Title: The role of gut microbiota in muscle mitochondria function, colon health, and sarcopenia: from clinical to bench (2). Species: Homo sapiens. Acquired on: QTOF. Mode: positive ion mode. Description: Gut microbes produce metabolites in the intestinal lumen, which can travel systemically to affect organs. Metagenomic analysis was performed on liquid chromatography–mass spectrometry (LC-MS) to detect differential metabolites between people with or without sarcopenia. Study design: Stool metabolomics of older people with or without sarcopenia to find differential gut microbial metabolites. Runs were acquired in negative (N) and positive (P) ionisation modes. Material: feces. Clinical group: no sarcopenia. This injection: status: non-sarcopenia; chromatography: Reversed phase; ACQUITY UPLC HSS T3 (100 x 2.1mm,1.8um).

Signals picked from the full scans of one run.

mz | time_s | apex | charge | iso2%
609.3 | 250 | 7.7e3 | 1 | -
465.3 | 250 | 3.8e3 | - | -
917.5 | 250 | 3.4e3 | 1 | -
467.8 | 250 | 2.9e3 | 1 | -
611.3 | 250 | 7.4e3 | 1 | 5
99.0 | 251 | 1.5e4 | - | -
631.3 | 251 | 4.4e3 | 1 | -
473.2 | 252 | 1.3e5 | 1 | 1
140.1 | 252 | 1.2e4 | 1 | -
628.4 | 253 | 1.8e4 | 1 | -
630.9 | 253 | 1.6e4 | 1 | -
628.9 | 253 | 9.8e3 | 1 | -
631.4 | 253 | 8.8e3 | 1 | -
633.3 | 253 | 3.5e3 | 1 | -
956.6 | 253 | 4.4e3 | 1 | 9
922.0 | 254 | 1.1e5 | - | -
650.4 | 255 | 2.6e4 | 1 | -
652.9 | 255 | 2.4e4 | 1 | -
650.9 | 255 | 1.6e4 | 1 | -
653.4 | 255 | 1.4e4 | 1 | -
655.4 | 256 | 5.4e3 | 1 | -
655.9 | 256 | 3.1e3 | 1 | -
660.9 | 256 | 2.7e3 | 1 | -
99.0 | 256 | 1.6e4 | - | -
218.2 | 257 | 5.2e3 | 1 | -
672.4 | 258 | 2.7e4 | 1 | 1
674.9 | 258 | 2.5e4 | 1 | 1
672.9 | 258 | 1.7e4 | 1 | -
675.4 | 258 | 1.5e4 | 1 | -
677.4 | 258 | 5.6e3 | 1 | -
677.9 | 258 | 3.3e3 | 1 | -
682.9 | 258 | 3.1e3 | 1 | -
637.3 | 258 | 1.9e4 | 1 | 4
383.2 | 258 | 2.6e3 | 1 | -
694.4 | 260 | 3.0e4 | 1 | 1
696.9 | 260 | 2.8e4 | 1 | 1
694.9 | 260 | 1.9e4 | 1 | -
697.4 | 260 | 1.6e4 | 1 | -
699.4 | 260 | 5.8e3 | 1 | -
699.9 | 260 | 4.1e3 | 1 | -
704.9 | 260 | 3.3e3 | 1 | -
185.1 | 261 | 3.9e4 | 1 | -
89.1 | 261 | 3.0e3 | - | -
163.1 | 262 | 8.1e3 | 1 | -
107.1 | 262 | 3.1e3 | - | -
353.2 | 262 | 4.3e3 | 1 | -
721.4 | 262 | 4.1e3 | 1 | -
721.9 | 262 | 2.7e3 | 1 | -
716.4 | 263 | 2.5e4 | 1 | 2
718.9 | 263 | 2.0e4 | 1 | 2
716.9 | 263 | 1.5e4 | 1 | -
719.4 | 263 | 1.3e4 | 1 | -
726.9 | 263 | 2.8e3 | 1 | -
361.2 | 263 | 3.6e3 | - | -
448.3 | 264 | 4.1e3 | 1 | -
740.9 | 265 | 2.1e4 | 1 | 2
738.9 | 265 | 1.8e4 | 1 | -
741.4 | 265 | 1.3e4 | 1 | -
743.4 | 265 | 4.2e3 | 1 | -
743.9 | 265 | 2.6e3 | 1 | -
738.4 | 265 | 2.6e4 | 1 | 2
470.3 | 265 | 3.7e3 | 1 | -
278.2 | 265 | 2.7e3 | 1 | -
281.0 | 266 | 3.1e3 | 1 | -
699.4 | 267 | 2.2e4 | 1 | 4
361.2 | 267 | 1.3e4 | 1 | -
182.1 | 267 | 9.0e3 | 1 | -
339.2 | 267 | 5.6e3 | 1 | -
164.1 | 267 | 5.1e3 | 1 | -
760.5 | 267 | 2.1e4 | 1 | 2
762.9 | 267 | 1.6e4 | 1 | 2
761.0 | 267 | 1.5e4 | 1 | -
763.4 | 267 | 1.2e4 | 1 | 29
237.2 | 269 | 2.2e4 | 1 | -
782.5 | 269 | 2.1e4 | 1 | 2
785.0 | 269 | 1.8e4 | 1 | 2
783.0 | 269 | 1.5e4 | 1 | -
785.5 | 269 | 1.2e4 | 1 | -
178.1 | 269 | 6.4e3 | 1 | -
787.4 | 269 | 3.7e3 | 1 | -
259.1 | 269 | 3.6e3 | 1 | -
177.1 | 269 | 3.1e3 | - | -
787.9 | 269 | 3.0e3 | - | -
99.0 | 270 | 1.2e4 | - | -
611.3 | 270 | 7.0e3 | 1 | 6
804.5 | 271 | 1.7e4 | 1 | 3
807.0 | 271 | 1.3e4 | 1 | -
805.0 | 271 | 1.2e4 | 1 | -
807.5 | 271 | 9.0e3 | 1 | 29
699.4 | 272 | 1.1e4 | 1 | -
182.1 | 272 | 7.1e3 | 1 | -
361.2 | 272 | 7.0e3 | 1 | -
164.1 | 272 | 3.8e3 | 1 | -
826.5 | 273 | 1.4e4 | 1 | 3
829.0 | 273 | 9.9e3 | 1 | -
827.0 | 273 | 9.9e3 | 1 | -
829.5 | 273 | 8.3e3 | 1 | 26
922.0 | 274 | 1.0e5 | - | -
848.5 | 275 | 7.4e3 | 1 | 3
849.0 | 275 | 6.2e3 | 1 | -
